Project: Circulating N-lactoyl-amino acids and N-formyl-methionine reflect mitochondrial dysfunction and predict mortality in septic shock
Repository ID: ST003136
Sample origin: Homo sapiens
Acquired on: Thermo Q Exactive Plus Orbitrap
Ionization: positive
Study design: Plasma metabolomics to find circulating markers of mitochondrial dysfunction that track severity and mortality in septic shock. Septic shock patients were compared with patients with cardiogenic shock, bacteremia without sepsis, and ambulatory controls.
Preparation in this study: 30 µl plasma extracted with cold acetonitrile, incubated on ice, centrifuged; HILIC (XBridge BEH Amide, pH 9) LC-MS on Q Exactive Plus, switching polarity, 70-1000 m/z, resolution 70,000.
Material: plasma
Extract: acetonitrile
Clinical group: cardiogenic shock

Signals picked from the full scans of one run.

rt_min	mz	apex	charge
8.15	161.121	4.5e4	-
8.15	408.179	3.9e4	-
8.17	175.113	7.8e5	-
8.17	175.127	7.1e5	-
8.17	98.096	1.7e5	-
8.17	83.060	1.6e5	-
8.17	175.043	1.4e5	-
8.17	175.092	1.2e5	-
8.17	183.110	1.1e5	-
8.17	175.144	1.0e5	-
8.17	345.148	9.3e4	-
8.17	114.103	8.2e4	-
8.17	113.107	6.9e4	-
8.19	88.076	6.2e5	-
8.19	128.071	5.3e5	1
8.19	129.102	5.0e5	-
8.19	117.074	4.2e5	1
8.19	114.066	2.4e5	-
8.19	207.051	2.1e5	-
8.19	359.164	2.1e5	1
8.19	289.053	1.8e5	-
8.19	185.069	1.6e5	-
8.19	134.094	6.8e4	-
8.19	477.150	6.0e4	-
8.19	101.107	6.0e4	-
8.19	142.086	5.3e4	-
8.19	375.138	5.2e4	-
8.19	479.123	5.1e4	-
8.19	162.125	4.7e4	-
8.19	293.218	4.6e4	-
8.19	527.251	4.4e4	-
8.19	507.125	4.1e4	-
8.19	439.203	3.9e4	-
8.19	361.122	3.7e4	-
8.21	99.092	4.3e5	-
8.21	148.110	1.3e5	-
8.21	117.102	1.0e5	-
8.21	98.060	1.0e5	-
8.21	112.076	6.1e4	-
8.21	536.078	5.2e4	-
8.21	463.161	4.2e4	-
8.21	276.054	4.0e4	-
8.21	190.157	3.9e4	-
8.21	103.087	3.8e4	-
8.24	311.035	1.5e5	-
8.24	97.076	1.0e5	-
8.24	147.108	9.9e4	-
8.24	231.069	8.2e4	-
8.24	492.114	7.6e4	-
8.24	82.065	4.9e4	-
8.24	144.138	4.4e4	-
8.24	133.102	4.2e4	-
8.24	499.132	4.1e4	-
8.24	111.092	4.0e4	-
8.24	247.043	3.7e4	-
8.24	117.068	3.7e4	-
8.26	260.197	2.0e5	1
8.26	179.128	1.5e5	2
8.26	327.008	6.9e4	-
8.26	99.067	6.4e4	-
8.26	130.081	6.2e4	-
8.26	297.041	5.6e4	-
8.26	146.980	5.4e4	-
8.26	130.106	4.2e4	-
8.26	148.119	4.2e4	-
8.28	357.249	1.2e5	-
8.28	133.092	4.9e4	-
8.30	255.145	1.3e5	-
8.30	175.145	7.6e4	-
8.30	135.101	4.3e4	-
8.32	80.049	4.3e5	-
8.32	114.066	2.4e5	-
8.32	158.922	7.2e4	-
8.32	171.053	5.6e4	-
8.32	116.066	4.5e4	-
8.34	514.096	9.8e4	-
8.34	116.075	5.1e4	-
8.34	133.092	4.6e4	-
8.34	132.077	3.9e4	-
8.36	126.091	4.2e4	-
8.43	134.101	3.1e5	-
8.45	128.954	7.8e5	-
8.45	169.061	7.5e4	-
8.45	163.108	5.1e4	-
8.45	133.093	3.7e4	-
8.53	169.061	6.0e4	-
8.56	128.954	8.0e5	-
8.58	142.948	4.7e5	-
8.58	234.918	3.9e4	-
8.64	169.061	5.6e4	-
8.66	128.954	8.4e5	-
8.69	156.077	9.1e5	-
8.75	169.061	6.9e4	-
8.82	298.187	2.1e5	1
8.84	110.071	2.4e5	1
8.95	169.061	6.6e4	-
8.97	712.993	5.3e4	1
8.99	156.077	9.6e5	-
8.99	389.973	3.8e5	1
8.99	302.020	1.1e5	-
8.99	471.976	5.9e4	1
8.99	509.932	5.2e4	-
8.99	315.099	4.9e4	-
9.01	367.991	7.5e5	-
9.01	130.050	4.0e5	-
9.01	104.071	2.7e5	-
9.01	159.149	1.8e5	-
9.01	344.014	1.6e5	-
9.01	383.965	1.0e5	1
9.01	405.947	9.7e4	-
9.01	734.975	4.5e4	1
9.03	315.065	4.0e4	-
9.08	368.994	8.6e4	-
9.08	363.036	4.3e4	-
9.12	348.014	5.1e4	-
9.12	445.969	3.8e4	-
9.21	169.061	5.7e4	-
9.21	365.996	5.5e4	-
9.21	236.096	4.9e4	-
9.23	347.012	2.6e5	-
9.23	331.054	2.1e5	1
9.23	465.968	1.3e5	-
9.23	487.950	1.1e5	-
9.23	324.001	7.1e4	-
9.25	443.986	1.0e5	1
9.36	122.081	1.0e6	-
9.36	154.061	4.6e4	-
9.38	136.062	9.5e4	-
9.42	257.074	5.7e4	-
9.42	315.095	4.2e4	-
9.42	346.018	4.0e4	-
9.55	103.123	5.4e4	-
9.55	169.061	4.9e4	-
9.64	128.954	6.7e5	-
9.88	114.066	1.9e5	-
9.88	119.082	3.7e4	-
9.92	128.954	7.3e5	-
9.99	236.899	4.6e4	-
10.16	142.948	6.0e5	-
10.23	154.061	3.8e4	-
10.49	339.038	1.2e5	-
10.52	128.954	7.3e5	-
10.54	242.907	7.3e4	-
10.54	276.196	5.7e4	-
10.65	175.119	8.2e5	-
10.65	128.954	7.3e5	-
10.89	114.091	4.3e5	-
10.91	220.925	2.4e5	-
10.91	262.907	8.4e4	-
10.91	107.967	5.4e4	-
11.16	114.066	1.5e5	-
11.46	340.884	4.4e4	-
11.49	89.035	8.7e4	-
11.51	142.948	5.5e5	-
11.60	300.892	6.7e4	-
11.60	298.903	4.1e4	-
11.68	142.948	5.6e5	-
11.68	116.071	4.8e5	-
11.68	156.077	3.7e5	-
11.82	100.076	7.0e5	-
11.82	114.091	3.8e5	-
11.90	142.948	5.1e5	-
11.90	128.954	4.7e5	-
12.01	142.948	5.2e5	-
12.01	114.091	4.0e5	-
12.21	118.086	9.9e5	-
12.21	142.948	4.6e5	-
12.21	114.091	3.7e5	-
12.21	188.176	7.0e4	-
12.37	100.076	6.4e5	-
12.37	114.066	1.4e5	1
12.72	214.032	9.5e4	1
12.74	114.066	1.4e5	-
12.90	118.086	9.6e5	-
12.90	114.091	3.7e5	-
12.92	114.066	1.5e5	1
13.14	118.086	9.3e5	-
13.14	203.053	9.0e4	-
13.14	209.073	3.8e4	-
13.16	168.096	4.5e4	-
13.29	81.070	5.0e4	-
13.34	84.044	4.7e5	-
13.40	100.076	6.2e5	-
13.40	176.961	1.6e5	-
13.40	198.943	1.6e5	-
13.40	114.066	1.4e5	-
13.40	288.196	3.9e4	-
13.40	127.075	3.7e4	-
13.42	215.016	2.9e5	-
13.42	347.017	1.9e5	1
13.42	180.087	7.5e4	-
13.42	368.999	7.3e4	-
13.42	103.050	4.4e4	-
13.45	239.106	3.7e4	-
13.49	118.086	1.0e6	-
13.53	85.028	4.7e4	-
13.53	230.990	3.8e4	-
13.56	119.086	1.8e5	-
13.56	100.039	1.0e5	-
13.64	118.086	9.9e5	-
